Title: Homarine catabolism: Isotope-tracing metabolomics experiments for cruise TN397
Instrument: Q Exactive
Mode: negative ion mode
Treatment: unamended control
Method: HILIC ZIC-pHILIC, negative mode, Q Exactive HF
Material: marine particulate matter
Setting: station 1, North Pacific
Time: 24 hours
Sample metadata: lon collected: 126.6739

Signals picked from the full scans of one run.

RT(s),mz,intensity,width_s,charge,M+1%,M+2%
1102,131.0435,5.2e4,6,-,-,-
1102,150.9587,5.1e4,34,-,-,-
1103,116.9275,5.5e5,109,-,-,-
1103,199.0621,6.0e4,6,-,-,-
1104,76.9902,4.8e5,33,-,-,-
1105,107.0240,5.6e5,32,-,-,-
1105,117.0198,1.6e5,6,-,-,-
1105,159.0305,9.8e4,5,-,-,-
1105,61.0273,9.3e4,9,-,-,-
1105,169.0514,8.9e4,10,-,-,-
1105,123.0302,8.3e4,40,-,-,-
1105,172.0510,8.1e4,16,-,-,-
1105,177.0412,7.1e4,35,-,-,-
1105,211.0736,6.4e4,47,-,-,-
1105,91.0389,5.2e4,51,-,-,-
1105,92.0130,4.8e4,24,-,-,-
1109,61.0050,9.7e4,14,-,-,-
1112,61.0367,9.2e4,17,-,-,-
1112,133.9842,2.0e5,237,-,-,-
1112,239.1055,5.2e4,30,-,-,-
1113,102.0549,5.2e4,49,-,-,-
1113,188.0937,5.2e4,45,-,-,-
1113,172.0703,5.0e4,20,-,-,-
1114,134.8937,1.2e5,6,-,-,-
1114,199.0621,7.8e4,9,-,-,-
1114,213.0733,7.0e4,12,-,-,-
1114,126.0187,4.6e4,21,-,-,-
1114,144.0195,4.4e4,7,-,-,-
1115,140.9647,1.2e5,42,-,-,-
1116,263.9121,5.1e4,6,-,-,-
1117,66.0166,8.8e4,27,-,-,-
1118,117.0197,1.1e5,18,-,-,-
1118,115.0058,7.1e4,156,-,-,-
1118,136.0143,5.5e4,23,-,-,-
1118,146.0464,5.3e4,14,-,-,-
1118,114.9330,4.2e4,9,-,-,-
1119,109.0033,5.1e4,15,-,-,-
1119,141.0660,4.8e4,33,-,-,-
1119,219.0885,4.6e4,14,-,-,-
1120,214.0801,6.2e4,15,-,-,-
1122,61.1153,2.5e5,63,-,-,-
1122,94.9632,6.5e4,66,-,-,-
1122,168.0409,4.6e4,39,-,-,-
1123,111.0553,3.2e5,4,-,-,-
1123,167.9268,5.6e4,11,-,-,-
1123,182.0565,4.5e4,8,-,-,-
1124,61.0175,5.2e5,7,-,-,-
1124,98.9657,5.2e5,31,-,-,-
1124,213.0733,6.4e4,11,-,-,-
1124,153.0298,5.5e4,23,-,-,-
1124,205.0728,1.1e5,13,-,-,-
1124,213.0890,8.9e4,6,-,-,-
1124,232.0842,4.7e4,14,-,-,-
1124,151.0697,4.6e4,22,-,-,-
1124,103.0291,4.4e4,6,-,-,-
1125,260.8614,6.6e4,10,-,-,-
1125,82.9598,6.2e4,19,-,-,-
1125,207.0883,5.5e4,27,-,-,-
1126,105.0447,5.6e5,5,-,-,-
1126,110.0349,5.5e5,128,-,-,-
1126,156.0407,5.4e4,17,-,-,-
1126,278.8722,5.2e4,7,-,-,-
1127,138.9313,1.7e5,14,-,-,-
1127,78.9579,1.4e5,13,-,-,-
1127,68.0243,6.8e4,6,-,-,-
1127,148.0621,6.7e4,51,-,-,-
1128,177.0413,4.4e4,10,-,-,-
1128,122.0238,4.3e4,25,-,-,-
1129,158.9247,4.4e5,12,-,-,-
1131,61.9982,1.2e5,42,-,-,-
1131,167.0568,5.5e4,28,-,-,-
1133,61.0010,4.0e5,9,-,-,-
1134,61.0361,1.2e5,8,-,-,-
1136,117.0196,1.1e5,5,-,-,-
1136,61.0272,9.4e4,5,-,-,-
1136,190.0617,5.4e4,6,-,-,-
1136,99.0077,5.4e4,30,-,-,-
1137,161.0825,1.2e5,20,-,-,-
1137,218.0682,4.5e4,18,-,-,-
1138,61.0036,1.1e5,8,-,-,-
1138,100.9982,4.5e4,6,-,-,-
1139,165.0409,7.1e4,61,-,-,-
1139,203.0571,5.4e4,65,-,-,-
1139,139.0616,5.2e4,24,-,-,-
1139,146.0463,5.1e4,6,-,-,-
1142,144.0195,4.8e4,11,-,-,-
1144,188.0938,4.2e4,13,-,-,-
1145,76.9902,5.3e5,39,-,-,-
1145,144.0559,2.6e5,61,-,-,-
1145,146.0716,2.3e5,62,-,-,-
1145,110.0430,2.1e5,232,-,-,-
1145,108.0557,1.8e5,129,-,-,-
1145,198.0782,1.6e5,30,-,-,-
1145,133.0591,1.3e5,23,-,-,-
1145,107.0369,1.2e5,6,-,-,-
1145,210.0783,8.8e4,10,-,-,-
1145,93.0196,8.2e4,16,-,-,-
1145,109.0033,6.3e4,65,-,-,-
1145,211.0736,5.7e4,24,-,-,-
1145,226.0734,5.6e4,52,-,-,-
1145,255.1001,5.3e4,29,-,-,-
1145,239.1053,5.2e4,18,-,-,-
1145,96.0274,4.3e4,6,-,-,-
1146,159.0669,4.6e5,55,-,-,-
1146,136.9391,3.1e5,5,-,-,-
1146,89.0134,2.6e5,139,-,-,-
1146,135.0555,2.1e5,23,-,-,-
1146,146.0352,2.1e5,66,-,-,-
1146,158.0465,1.5e5,22,-,-,-
1146,156.0560,1.2e5,10,-,-,-
1146,112.0394,1.2e5,53,-,-,-
1146,165.0775,1.1e5,16,-,-,-
1146,143.0355,8.0e4,75,-,-,-
1146,168.0409,7.8e4,71,-,-,-
1146,141.0007,7.8e4,71,-,-,-
1146,185.0464,7.5e4,4,-,-,-
1146,96.0444,7.5e4,19,-,-,-
1146,190.0618,6.3e4,8,-,-,-
1146,164.0570,5.6e4,22,-,-,-
1146,131.0434,4.9e4,47,-,-,-
1146,158.0545,4.7e4,9,-,-,-
1147,194.9055,7.4e4,32,-,-,-
1147,112.0030,5.5e4,22,-,-,-
1148,111.0554,5.2e5,200,-,-,-
1148,114.0186,2.0e5,204,-,-,-
1148,80.0242,7.4e4,43,-,-,-
1148,199.0735,5.7e4,43,-,-,-
1148,242.1047,4.8e4,18,-,-,-
1148,119.0479,4.2e4,12,-,-,-
1149,126.0299,1.1e5,13,-,-,-
1149,61.0366,6.7e4,7,-,-,-
1149,137.0711,5.9e4,8,-,-,-
1149,205.1595,5.3e4,51,-,-,-
1149,217.0729,5.2e4,11,-,-,-
1149,124.0142,4.6e4,20,-,-,-
1149,112.9982,1.6e5,84,-,-,-
1149,117.0197,1.6e5,16,-,-,-
1149,210.0593,1.2e5,28,-,-,-
1149,167.0569,5.8e4,31,-,-,-
1149,88.0393,5.6e4,9,-,-,-
1149,215.0096,4.7e4,14,-,-,-
1150,133.0510,5.8e5,90,-,-,-
1150,116.0244,3.2e5,125,-,-,-
1150,96.0080,2.1e5,46,-,-,-
1150,108.0386,1.6e5,30,-,-,-
1150,150.0301,1.6e5,70,-,-,-
1150,190.0730,1.6e5,43,-,-,-
1150,216.0890,1.2e5,40,-,-,-
1150,185.0828,1.1e5,19,-,-,-
1150,117.0448,1.1e5,36,-,-,-
1150,155.0356,7.7e4,13,-,-,-
1150,147.0556,6.7e4,24,-,-,-
1150,123.0302,6.5e4,25,-,-,-
1150,170.0466,6.5e4,16,-,-,-
1150,168.0772,6.4e4,11,-,-,-
1150,146.0463,6.2e4,8,-,-,-
1150,157.0114,6.2e4,90,-,-,-
1150,107.0604,6.0e4,13,-,-,-
1150,102.0186,5.2e4,25,-,-,-
1151,61.0010,4.8e5,8,-,-,-
1151,68.0242,7.5e4,52,-,-,-
1151,232.0841,5.6e4,25,-,-,-
1151,220.0838,5.2e4,18,-,-,-
1151,126.0664,4.5e4,18,-,-,-
1152,107.0369,9.5e4,13,-,-,-
1152,124.0587,5.3e4,30,-,-,-
1154,96.0192,7.2e4,24,-,-,-
1155,214.0813,6.6e4,17,-,-,-
1155,171.1385,4.9e4,11,-,-,-
1156,61.0175,4.5e5,18,-,-,-
1157,61.0273,9.8e4,18,-,-,-
1157,118.0037,6.5e4,30,-,-,-
1157,153.0298,6.2e4,29,-,-,-
1157,103.0291,5.5e4,15,-,-,-
1158,123.0190,1.5e5,123,-,-,-
1158,61.0360,9.8e4,24,-,-,-
1158,96.0273,6.1e4,8,-,-,-
1158,96.0318,5.5e4,21,-,-,-
1159,61.0046,1.2e5,7,-,-,-
1159,243.1000,7.4e4,30,-,-,-
1159,149.9619,6.5e4,21,-,-,-
1159,110.0369,4.4e4,7,-,-,-
1160,178.0729,6.1e4,32,-,-,-
1160,92.0130,5.7e4,50,-,-,-
1160,134.0545,4.5e4,17,-,-,-
1160,90.0087,5.2e5,20,-,-,-
1160,61.0014,3.0e5,5,-,-,-
1160,92.0324,1.3e5,75,-,-,-
1160,115.0057,7.3e4,43,-,-,-
1160,61.0096,5.4e4,38,-,-,-
1161,208.9496,4.9e4,23,-,-,-
1161,213.0890,4.5e4,5,-,-,-
1161,153.0661,4.2e4,6,-,-,-
1163,172.0704,4.4e4,30,-,-,-
1165,76.9969,4.9e4,7,-,-,-
1169,213.0735,6.2e4,8,-,-,-
1169,213.0894,6.0e4,8,-,-,-
1169,102.0186,5.2e4,15,-,-,-
1170,61.0358,1.1e5,19,-,-,-
1170,69.0163,5.3e4,10,-,-,-
1171,155.0454,6.6e4,55,-,-,-
1171,102.0550,6.1e4,25,-,-,-
1171,185.0463,4.4e4,5,-,-,-
1172,96.0080,1.8e5,43,-,-,-
1172,150.9587,5.3e4,77,-,-,-
1172,82.0481,4.8e4,21,-,-,-
1172,135.0385,4.5e4,14,-,-,-
1172,178.0728,4.3e4,6,-,-,-
1173,136.9392,5.2e5,6,-,-,-
1173,80.9157,3.0e5,4,-,-,-
1173,78.9177,1.7e5,12,-,-,-
1173,92.9588,1.2e5,10,-,-,-
1173,61.0270,9.4e4,33,-,-,-
1173,123.0383,7.8e4,35,-,-,-
1173,61.0366,7.0e4,15,-,-,-
1173,157.0114,6.8e4,27,-,-,-
1173,141.0660,6.8e4,17,-,-,-
1173,132.0387,5.8e4,62,-,-,-
1173,207.0885,5.6e4,30,-,-,-
1173,112.0030,5.0e4,8,-,-,-
1176,66.0166,6.3e4,21,-,-,-
1176,113.0234,4.2e4,4,-,-,-
1177,98.9658,5.6e5,24,-,-,-
1177,232.0839,5.1e4,10,-,-,-
1177,119.0434,4.6e4,18,-,-,-
1178,199.0736,4.8e4,22,-,-,-
1181,119.0479,4.7e4,20,-,-,-
1182,61.0174,3.6e5,19,-,-,-
1182,115.0058,7.0e4,25,-,-,-
1182,211.0737,5.7e4,19,-,-,-
1182,126.0187,5.6e4,36,-,-,-
1182,192.0775,4.8e4,7,-,-,-
1182,135.9818,4.2e4,11,-,-,-
1183,117.0199,1.2e5,6,-,-,-
1183,156.0408,4.2e4,8,-,-,-
1184,90.0087,5.3e5,80,-,-,-
1184,122.0714,6.5e4,21,-,-,-
1184,144.0196,4.7e4,10,-,-,-
1184,227.0576,4.3e4,20,-,-,-
1185,96.0318,5.2e4,30,-,-,-
1185,108.0323,4.9e4,17,-,-,-
1185,110.0369,4.8e4,6,-,-,-
1185,139.0141,4.7e4,24,-,-,-
1185,91.0389,5.9e4,35,-,-,-
1186,173.1039,7.4e4,19,-,-,-
1187,155.0356,6.3e4,54,-,-,-
1188,115.0754,2.7e5,137,-,-,-
1188,170.0466,4.6e4,34,-,-,-
1189,133.9842,1.9e5,11,-,-,-
1189,214.0815,7.2e4,25,-,-,-
1189,102.0550,6.9e4,112,-,-,-
1189,112.0506,6.1e4,28,-,-,-
1189,283.2648,4.5e4,35,-,-,-
1189,144.9746,4.4e4,5,-,-,-
1190,107.0369,1.2e5,24,-,-,-
1190,146.0464,5.2e4,16,-,-,-
1190,156.0408,4.7e4,7,-,-,-
1190,243.1000,4.2e4,27,-,-,-
1191,225.0894,8.6e4,11,-,-,-
1191,167.0568,5.6e4,23,-,-,-
1192,127.0140,4.8e4,13,-,-,-
1192,155.0455,4.4e4,14,-,-,-
1193,61.0363,8.3e4,19,-,-,-
1193,61.0090,6.0e4,15,-,-,-
1193,241.0845,4.6e4,16,-,-,-
1195,135.9442,3.4e5,130,-,-,-
1196,171.1384,5.0e4,29,-,-,-
1197,230.1049,6.2e4,24,-,-,-
1197,185.0464,5.6e4,49,-,-,-
1197,152.0822,4.7e4,11,-,-,-
1197,208.9498,4.2e4,20,-,-,-
1198,129.0296,1.0e5,37,-,-,-
1198,165.0409,4.9e4,36,-,-,-
1198,91.0390,4.7e4,6,-,-,-
1198,124.0394,4.6e4,16,-,-,-
1198,137.9397,1.7e5,127,-,-,-
1198,100.9845,1.3e5,267,-,-,-
1198,61.0041,8.4e4,19,-,-,-
1198,188.0937,4.9e4,15,-,-,-
1199,134.0351,5.3e5,21,-,-,-
1199,117.0197,9.5e4,14,-,-,-
1199,153.0662,4.7e4,17,-,-,-
1202,61.0013,3.9e5,5,-,-,-
1203,99.0189,3.4e5,6,-,-,-
1203,109.9410,7.5e4,70,-,-,-
1203,93.0196,5.6e4,56,-,-,-
1203,199.0735,5.4e4,6,-,-,-
1205,61.0367,5.8e4,8,-,-,-
1205,113.0233,4.8e4,11,-,-,-
1205,220.0838,4.4e4,10,-,-,-
1206,82.9598,5.8e4,46,-,-,-
1207,172.0510,7.2e4,74,-,-,-
1207,99.0553,5.7e4,71,-,-,-
1207,213.0891,5.6e4,36,-,-,-
1207,241.0847,5.5e4,8,-,-,-
1207,164.0653,4.8e4,31,-,-,-
1208,229.0844,6.0e4,22,-,-,-
1208,61.0430,5.1e4,11,-,-,-
1209,61.0054,6.9e4,13,-,-,-
1209,93.0002,4.8e4,19,-,-,-
1210,61.0019,2.1e5,3,-,-,-
1210,61.0042,8.9e4,9,-,-,-
1210,61.0271,8.2e4,11,-,-,-
1210,108.0323,4.7e4,23,-,-,-
1211,61.0175,3.9e5,5,-,-,-
1211,61.0082,8.0e4,23,-,-,-
1211,91.0389,6.0e4,20,-,-,-
1211,103.0390,4.2e4,12,-,-,-
1211,182.0467,4.2e4,6,-,-,-
1213,69.0163,5.3e4,16,-,-,-
1213,110.0369,4.9e4,13,-,-,-
1213,226.0735,4.7e4,30,-,-,-
1214,182.0566,4.7e4,27,-,-,-
1214,123.7437,4.4e4,30,-,-,-
1215,82.0480,4.9e4,4,-,-,-
1215,61.2212,4.8e4,6,-,-,-
1216,109.0033,4.4e4,25,-,-,-
1218,61.0041,1.4e5,12,-,-,-
1218,124.0142,5.0e4,26,-,-,-
1218,136.0143,4.7e4,15,-,-,-
1218,132.0387,4.5e4,19,-,-,-
1219,117.0196,9.5e4,7,-,-,-
1219,107.0369,8.0e4,14,-,-,-
1219,203.0572,4.7e4,26,-,-,-
1220,171.1385,4.3e4,12,-,-,-
1221,148.9611,3.4e5,394,-,-,-
1221,256.9469,4.8e4,31,-,-,-
1222,263.9122,4.4e4,5,-,-,-
1222,207.9530,4.4e4,7,-,-,-
1223,214.0805,7.5e4,20,-,-,-
1223,211.0736,5.8e4,9,-,-,-
1223,139.0616,5.1e4,7,-,-,-
1223,255.1001,4.6e4,11,-,-,-
1223,217.0728,4.5e4,14,-,-,-
1223,227.0576,4.5e4,14,-,-,-
1223,122.0238,4.3e4,25,-,-,-
1226,61.0041,1.0e5,15,-,-,-
1226,69.0163,5.4e4,11,-,-,-
1226,96.0274,4.6e4,10,-,-,-
1226,250.9223,4.5e4,7,-,-,-
1226,213.0891,4.2e4,12,-,-,-
1226,112.0506,4.2e4,10,-,-,-
1227,82.0480,4.6e4,34,-,-,-
1228,61.0011,4.2e5,15,-,-,-
1230,149.9619,6.4e4,34,-,-,-
1230,103.0291,5.0e4,43,-,-,-
1230,219.0886,4.4e4,18,-,-,-
1230,164.0653,4.2e4,19,-,-,-
1231,76.9902,5.0e5,68,-,-,-
1231,61.0175,3.7e5,9,-,-,-
1231,213.0733,7.2e4,6,-,-,-
1231,229.0844,5.4e4,10,-,-,-
1231,137.0712,5.2e4,14,-,-,-
1232,61.0270,9.1e4,18,-,-,-
1233,208.9498,6.0e4,18,-,-,-
1234,83.0320,5.5e4,91,-,-,-
1234,232.0841,5.4e4,23,-,-,-
1234,228.0699,5.4e4,17,-,-,-
1234,135.0384,4.2e4,28,-,-,-
1235,61.0097,7.4e4,8,-,-,-
1235,114.0551,6.1e4,17,-,-,-
1235,157.0114,6.0e4,83,-,-,-
1235,92.0260,5.7e4,8,-,-,-
1235,218.0683,4.5e4,16,-,-,-
1235,155.0454,5.1e4,24,-,-,-
1235,149.0825,4.5e4,10,-,-,-
1235,207.9529,4.3e4,15,-,-,-
1236,172.9763,8.1e4,26,-,-,-
1236,88.0393,4.6e4,19,-,-,-
1236,153.0662,4.6e4,8,-,-,-
1238,150.9586,5.7e4,76,-,-,-
1238,131.0434,4.8e4,20,-,-,-
1240,61.0358,1.1e5,44,-,-,-
1240,126.0187,4.8e4,4,-,-,-
1241,214.0805,5.5e4,29,-,-,-
1241,171.1384,4.3e4,36,-,-,-
1242,115.0754,2.7e5,72,-,-,-
1242,61.0044,1.0e5,8,-,-,-
1242,92.9588,7.0e4,60,-,-,-
1242,155.0356,6.4e4,18,-,-,-
1244,61.9982,1.1e5,31,-,-,-
1247,61.0011,3.8e5,5,-,-,-
1247,172.0068,4.2e4,9,-,-,-
1248,61.0270,9.5e4,25,-,-,-
1248,283.2646,6.7e4,29,-,-,-
1248,132.0302,4.9e4,6,-,-,-
1248,170.0466,4.7e4,42,-,-,-
1249,192.0774,5.0e4,15,-,-,-
1249,168.0772,4.5e4,31,-,-,-
1250,97.0396,4.7e5,69,-,-,-
1250,127.0140,5.7e4,80,-,-,-
1250,93.0003,4.4e4,21,-,-,-
1250,172.0702,4.2e4,11,-,-,-
1251,115.0390,1.5e5,74,-,-,-
1251,61.0087,9.0e4,36,-,-,-
1251,168.0408,6.7e4,11,-,-,-
1251,207.0884,4.9e4,48,-,-,-
1251,229.0845,4.5e4,13,-,-,-
1251,256.9469,4.2e4,16,-,-,-
1252,139.0505,2.0e5,74,-,-,-
